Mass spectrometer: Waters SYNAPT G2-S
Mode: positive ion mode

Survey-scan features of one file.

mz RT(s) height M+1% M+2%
413.122 330 7.6e2 - -
280.163 330 6.2e2 - -
254.069 330 3.9e2 - -
184.037 331 1.8e3 10 -
194.102 331 1.4e3 - -
155.081 331 1.1e3 - -
185.092 331 1.1e3 - -
398.023 331 8.2e2 24 -
190.118 331 8.1e2 20 27
148.097 331 7.3e2 - -
290.149 331 4.9e2 - -
334.339 331 4.4e2 - -
161.107 331 4.1e2 - -
269.123 331 4.1e2 - -
376.041 332 2.3e3 17 -
285.154 332 1.8e3 21 -
240.095 332 1.7e3 - -
200.010 332 9.0e2 - -
256.068 332 6.0e2 - -
334.175 332 5.1e2 - -
159.077 332 4.0e2 - -
152.056 333 2.1e3 - -
283.139 333 1.2e3 - -
319.135 333 1.1e3 - -
203.139 333 7.9e2 20 -
159.028 333 4.4e2 - -
514.533 333 3.8e2 - -
223.107 334 2.0e3 - -
224.111 335 5.9e2 - -
113.023 336 1.2e3 - -
335.108 336 6.2e2 24 -
311.036 336 6.2e2 - -
253.129 336 4.1e2 - -
190.119 337 8.2e2 - -
293.120 337 7.8e2 - -
166.097 337 4.7e2 - -
281.098 337 4.4e2 - -
447.090 338 1.7e3 21 -
229.129 338 5.2e2 - -
136.048 338 5.1e2 - -
271.059 339 6.5e2 14 -
235.038 339 3.8e2 - -
261.122 341 1.0e3 - -
170.032 342 5.3e2 - -
136.048 343 6.3e2 - -
334.174 343 4.1e2 - -
134.096 343 4.1e2 - -
382.106 343 4.0e2 - -
239.139 344 5.6e2 - -
112.050 344 4.8e2 - -
343.063 344 4.8e2 - -
306.047 345 5.7e2 - -
212.034 346 4.9e2 - -
325.087 347 1.2e3 - -
326.087 347 9.6e2 - -
204.067 347 5.1e2 - -
210.096 347 4.8e2 - -
265.153 348 6.1e2 - -
592.294 348 6.0e2 - -
168.051 349 2.0e3 - -
323.216 351 7.7e2 - -
346.053 351 7.6e2 - -
104.042 351 7.0e2 - -
162.445 351 4.7e2 - -
162.415 351 3.9e2 - -
263.145 352 2.0e3 - -
115.050 352 4.0e2 - -
114.066 353 9.8e2 - -
154.134 353 5.7e2 - -
319.125 353 5.0e2 - -
525.283 353 4.8e2 - -
133.073 353 4.7e2 - -
461.259 354 4.6e2 - -
244.128 355 7.0e2 - -
198.123 355 5.1e2 - -
271.062 357 9.1e2 - -
281.098 357 7.5e2 - -
152.071 357 6.2e2 - -
310.175 357 5.9e2 - -
143.034 357 5.4e2 - -
335.111 357 4.9e2 - -
319.137 358 6.8e2 - -
168.065 358 6.6e2 - -
291.159 358 4.9e2 - -
279.128 358 4.1e2 - -
266.151 360 1.0e3 - -
242.153 361 1.3e3 - -
238.143 361 6.1e2 - -
313.120 361 4.8e2 - -
297.690 361 4.8e2 - -
143.081 361 4.1e2 - -
146.080 361 4.0e2 - -
382.110 362 8.1e2 - -
297.704 362 4.6e2 - -
128.071 362 4.0e2 - -
156.102 363 1.2e3 - -
265.155 363 6.4e2 - -
159.113 363 6.1e2 - -
231.159 363 4.7e2 - -
283.138 363 4.5e2 - -
334.337 363 4.4e2 - -
159.077 363 4.3e2 - -
247.140 363 4.3e2 - -
383.078 364 1.4e3 - -
173.092 364 1.2e3 - -
243.146 364 4.6e2 - -
340.187 364 4.5e2 - -
239.138 364 4.1e2 - -
118.061 365 2.1e3 - -
367.110 365 6.5e2 - -
276.157 365 5.5e2 - -
167.070 365 5.1e2 - -
144.113 365 4.9e2 - -
101.035 365 3.8e2 - -
189.087 366 1.8e3 14 -
180.102 366 1.2e3 - -
335.072 366 6.8e2 - -
259.078 366 4.0e2 - -
104.071 367 1.3e3 - -
204.032 367 7.3e2 - -
256.136 367 6.0e2 - -
307.077 367 4.7e2 - -
448.060 367 4.4e2 - -
234.108 367 4.2e2 - -
128.082 368 1.6e3 - -
335.098 368 6.7e2 - -
245.112 368 5.3e2 - -
222.096 368 4.4e2 - -
279.133 369 2.0e3 21 -
344.205 369 1.9e3 29 -
111.055 369 6.2e2 - -
211.144 369 6.2e2 - -
319.127 369 5.3e2 - -
297.685 369 4.5e2 - -
194.117 370 1.9e3 14 -
592.296 370 1.7e3 29 -
164.070 370 1.3e3 - -
180.087 370 5.6e2 - -
228.068 370 5.5e2 - -
297.739 370 5.1e2 - -
332.133 370 4.8e2 - -
175.108 370 4.6e2 - -
141.066 371 7.7e2 - -
307.100 371 4.5e2 - -
325.112 373 1.7e3 13 -
346.221 373 1.5e3 19 -
360.149 373 1.2e3 - -
289.090 373 8.8e2 - -
273.107 373 8.1e2 - -
315.166 373 7.0e2 - -
109.029 373 6.5e2 - -
286.175 373 6.5e2 - -
246.079 373 4.9e2 - -
341.171 373 4.6e2 - -
130.098 374 1.1e3 - -
526.176 374 8.3e2 - -
171.065 374 7.5e2 - -
171.096 374 5.0e2 - -
298.092 375 1.1e3 - -
273.180 375 8.8e2 - -
196.096 375 6.2e2 - -
126.022 375 5.8e2 - -
288.074 375 5.1e2 - -
252.053 376 2.2e3 - -
367.148 376 1.7e3 26 -
166.085 376 8.0e2 - -
316.211 376 7.6e2 - -
508.273 377 5.4e2 - -
241.118 377 4.6e2 - -
203.102 377 4.2e2 - -
142.086 378 1.1e3 - -
247.165 378 9.3e2 - -
281.112 378 7.6e2 27 -
295.164 379 1.4e3 12 -
258.096 379 1.2e3 - -
338.086 379 1.2e3 - -
216.123 379 9.2e2 - -
279.154 379 5.7e2 31 -
162.055 379 5.7e2 - -
235.109 379 4.9e2 - -
219.046 379 4.7e2 - -
291.145 380 7.2e2 - -
138.055 380 6.7e2 - -
176.092 380 5.4e2 - -
628.186 380 3.9e2 - -
339.085 381 7.4e2 - -
230.114 381 6.3e2 - -
289.139 381 4.8e2 - -
351.106 381 4.4e2 - -
243.145 381 4.4e2 - -
208.096 381 3.9e2 - -
251.138 382 1.1e3 - -
212.091 382 1.1e3 - -
422.101 382 1.0e3 - -
491.098 382 7.7e2 - -
323.159 382 7.1e2 - -
279.093 382 4.5e2 - -
535.087 383 1.4e3 23 14
335.073 383 9.0e2 - -
116.071 383 8.9e2 - -
